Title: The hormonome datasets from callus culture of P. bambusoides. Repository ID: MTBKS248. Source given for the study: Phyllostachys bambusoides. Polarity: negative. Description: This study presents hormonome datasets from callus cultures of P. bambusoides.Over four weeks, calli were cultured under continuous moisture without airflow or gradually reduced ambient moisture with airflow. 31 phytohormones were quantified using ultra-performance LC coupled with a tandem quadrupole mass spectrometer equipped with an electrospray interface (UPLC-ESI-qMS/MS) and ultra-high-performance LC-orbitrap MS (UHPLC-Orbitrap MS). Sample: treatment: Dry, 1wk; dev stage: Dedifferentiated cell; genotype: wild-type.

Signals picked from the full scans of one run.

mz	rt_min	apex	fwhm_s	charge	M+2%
291.062	6.05	1.3e4	5	-	-
291.007	6.08	2.0e3	6	-	-
289.112	6.10	1.6e3	2	-	-
291.091	6.12	1.0e5	9	-	-
289.024	6.14	3.4e3	5	-	-
289.121	6.15	3.1e3	2	-	-
291.172	6.18	5.2e4	4	-	-
289.166	6.19	3.2e6	4	-	-
291.181	6.19	2.7e5	5	-	-
291.072	6.29	2.6e3	20	-	-
291.099	6.32	1.3e4	10	-	-
291.160	6.33	2.3e3	14	-	-
289.060	6.34	2.8e3	7	-	-
291.196	6.35	1.9e3	5	-	-
289.075	6.36	1.1e4	8	-	-
289.112	6.37	6.0e3	6	-	-
288.984	6.37	1.5e3	5	-	-
289.103	6.38	1.5e3	3	-	-
291.181	6.39	1.1e5	6	-	-
289.120	6.41	2.6e4	6	-	-
291.196	6.42	2.3e3	4	-	-
291.091	6.47	3.8e5	6	-	-
289.050	6.47	4.4e3	14	-	-
291.052	6.50	4.0e3	9	-	-
289.130	6.50	1.9e5	7	-	-
291.070	6.55	2.0e3	2	-	-
291.181	6.59	1.1e5	5	-	-
291.072	6.61	2.6e3	16	-	-
289.149	6.62	7.0e3	10	-	-
289.183	6.63	7.8e3	11	-	-
289.179	6.63	5.3e3	25	-	-
291.172	6.63	1.6e4	25	-	-
289.144	6.64	2.9e3	3	-	-
289.152	6.65	4.9e3	10	-	-
289.061	6.65	2.4e3	8	-	-
288.965	6.69	6.9e3	5	-	-
289.050	6.69	1.3e3	3	-	-
291.126	6.69	1.2e3	3	-	-
291.161	6.72	2.7e3	10	-	-
290.987	6.72	2.0e3	2	-	-
289.084	6.74	1.3e4	6	-	-
289.024	6.74	3.8e3	5	-	-
291.118	6.74	6.5e3	4	-	-
289.152	6.78	3.7e3	5	-	-
291.008	6.83	1.2e3	3	-	-
289.120	6.86	1.3e4	9	-	-
291.096	6.88	6.7e5	6	-	-
289.084	6.90	9.3e3	5	-	-
289.182	6.93	6.4e3	8	-	-
291.145	6.95	1.4e5	7	-	-
289.179	6.96	5.7e3	6	-	-
291.159	6.97	1.8e3	11	-	-
291.196	6.97	1.3e3	5	-	-
291.161	7.00	1.7e3	4	-	-
290.988	7.04	1.9e3	2	-	-
289.076	7.04	1.1e5	6	-	-
289.149	7.05	1.4e4	6	-	-
291.135	7.07	2.1e5	22	-	-
289.092	7.10	2.5e5	6	-	-
291.109	7.10	2.9e4	9	-	-
291.091	7.19	4.7e4	8	-	-
289.108	7.20	4.9e3	5	-	-
291.145	7.22	2.6e5	6	-	-
289.166	7.26	2.0e6	6	-	-
291.171	7.26	3.2e4	6	-	-
291.052	7.30	4.5e3	17	-	-
289.069	7.31	3.1e3	5	-	-
291.124	7.35	1.8e3	3	-	-
289.062	7.37	2.0e4	25	-	-
291.161	7.37	2.1e3	3	-	-
289.120	7.38	1.6e4	5	-	-
291.125	7.40	2.0e3	3	-	-
291.125	7.42	1.4e3	5	-	-
289.130	7.46	3.1e5	8	-	-
291.160	7.46	2.3e3	5	-	-
291.008	7.48	1.0e3	3	-	-
289.049	7.49	3.5e3	9	-	-
136.991	7.52	2.1e3	3	-	-
140.994	7.52	7.0e2	2	-	-
137.061	7.53	3.1e3	2	-	-
141.050	7.53	5.2e3	2	-	-
137.052	7.54	5.2e3	4	-	-
141.092	7.55	1.2e4	9	-	-
137.019	7.56	1.2e3	2	-	-
137.036	7.56	2.7e3	4	-	-
137.044	7.58	1.4e3	7	-	-
141.056	7.59	1.9e4	7	-	-
140.986	7.61	5.0e4	9	-	-
137.004	7.63	3.4e3	12	-	-
141.017	7.64	4.7e4	66	-	-
137.020	7.65	2.4e4	8	-	-
141.019	7.67	2.1e4	66	-	-
140.994	7.70	8.2e2	5	-	-
140.986	7.72	5.0e4	4	-	-
137.036	7.74	3.6e3	17	-	-
141.067	7.77	5.9e2	3	-	-
137.097	7.78	1.0e3	11	-	-
140.994	7.80	8.5e2	8	-	-
137.024	7.82	1.9e5	27	-	-
137.061	7.86	3.3e3	4	-	-
140.986	7.89	5.0e4	12	-	-
137.061	7.89	3.2e3	2	-	-
137.044	7.93	8.3e2	4	-	-
140.986	7.96	4.5e4	3	-	-
136.974	7.97	9.6e2	6	-	-
137.024	8.01	1.2e5	3	-	-
141.050	8.02	7.1e5	8	-	-
137.036	8.09	3.1e3	3	-	-
140.986	8.11	4.9e4	4	-	-
137.024	8.11	2.0e5	16	-	-
141.067	8.15	7.3e2	4	-	-
137.036	8.16	3.3e3	8	-	-
137.019	8.19	1.4e3	3	-	-
140.986	8.22	5.4e4	9	-	-
136.991	8.22	2.7e3	5	-	-
140.994	8.25	7.5e2	6	-	-
137.097	8.25	1.5e3	5	-	-
137.061	8.27	3.4e3	15	-	-
137.044	8.27	1.4e3	8	-	-
141.092	8.29	1.3e4	18	-	-
140.986	8.33	4.5e4	3	-	-
137.036	8.35	3.6e3	6	-	-
140.994	8.37	7.3e2	3	-	-
141.002	8.39	1.8e3	9	-	-
140.994	8.40	8.0e2	2	-	-
141.067	8.42	1.1e3	13	-	-
137.044	8.43	8.7e2	5	-	-
140.986	8.45	5.3e4	21	-	-
137.049	8.47	1.7e3	7	-	-
137.052	8.47	1.3e3	8	-	-
137.036	8.53	3.0e3	17	-	-
136.999	8.58	1.2e3	25	-	-
141.092	8.62	1.8e4	8	-	-
136.991	8.63	2.8e3	23	-	-
137.097	8.65	4.9e2	3	-	-
141.031	8.67	3.4e3	8	-	-
347.118	8.73	4.2e4	6	-	-
349.211	8.76	1.1e3	4	-	-
347.098	8.76	4.3e3	4	-	-
349.105	8.79	9.5e3	17	-	-
349.086	8.79	4.5e3	3	-	-
347.172	8.80	5.7e5	5	-	-
349.133	8.81	7.8e3	7	-	-
349.177	8.82	5.4e4	5	-	-
349.115	8.83	2.2e4	7	-	-
349.070	8.85	3.6e3	9	-	-
347.089	8.86	8.8e4	5	-	-
347.162	8.86	5.5e4	5	-	-
349.151	8.88	3.1e5	7	-	-
347.146	8.94	1.7e3	3	-	-
347.055	8.96	2.1e3	5	-	-
349.014	8.98	2.1e3	4	-	-
347.099	8.99	3.7e3	5	-	-
347.125	9.03	5.6e4	8	-	-
347.190	9.03	1.3e4	5	-	-
346.995	9.04	8.2e4	48	-	-
349.163	9.05	2.0e6	6	-	-
347.081	9.09	1.5e4	6	-	-
347.172	9.14	3.3e5	6	-	-
349.094	9.21	2.9e5	5	-	-
347.227	9.25	1.6e3	2	-	-
346.961	9.27	3.1e3	5	-	-
347.198	9.29	2.6e3	10	-	-
347.099	9.29	1.9e3	6	-	-
349.070	9.35	1.6e3	2	-	-
347.126	9.37	2.9e4	11	-	-
349.213	9.37	1.4e3	4	-	-
349.105	9.39	8.5e3	15	-	-
347.135	9.40	4.3e5	5	-	-
349.141	9.41	2.4e4	6	-	-
349.070	9.45	2.1e3	3	-	-
349.213	9.46	1.5e3	3	-	-
347.117	9.49	6.9e3	4	-	-
347.078	9.50	3.0e4	4	-	-
174.049	9.52	9.6e2	3	-	-
179.108	9.55	1.4e3	6	-	-
179.030	9.59	7.6e2	3	-	-
179.088	9.63	5.3e4	6	-	-
178.958	9.68	7.9e2	2	-	-
179.119	9.69	2.4e3	5	-	-
174.041	9.75	2.2e3	18	-	-
174.085	9.83	1.1e5	6	-	-
174.122	9.88	9.1e3	6	-	-
174.097	9.88	2.1e3	8	-	-
179.056	9.91	5.8e3	117	-	-
173.995	9.91	7.3e2	4	-	-
178.994	9.94	3.7e3	119	-	-
178.978	9.97	3.2e4	87	-	-
179.108	10.01	2.9e3	8	-	-
173.995	10.03	8.1e2	4	-	-
179.035	10.07	1.4e5	9	-	-
174.049	10.10	1.2e3	9	-	-
179.048	10.11	4.1e4	7	-	-
179.083	10.14	8.1e2	7	-	-
179.108	10.15	1.5e3	14	-	-
179.010	10.20	9.2e3	48	-	-
179.119	10.28	2.3e3	5	-	-
174.097	10.29	2.3e3	12	-	-
174.122	10.39	6.0e3	7	-	-
179.072	10.41	4.1e4	9	-	-
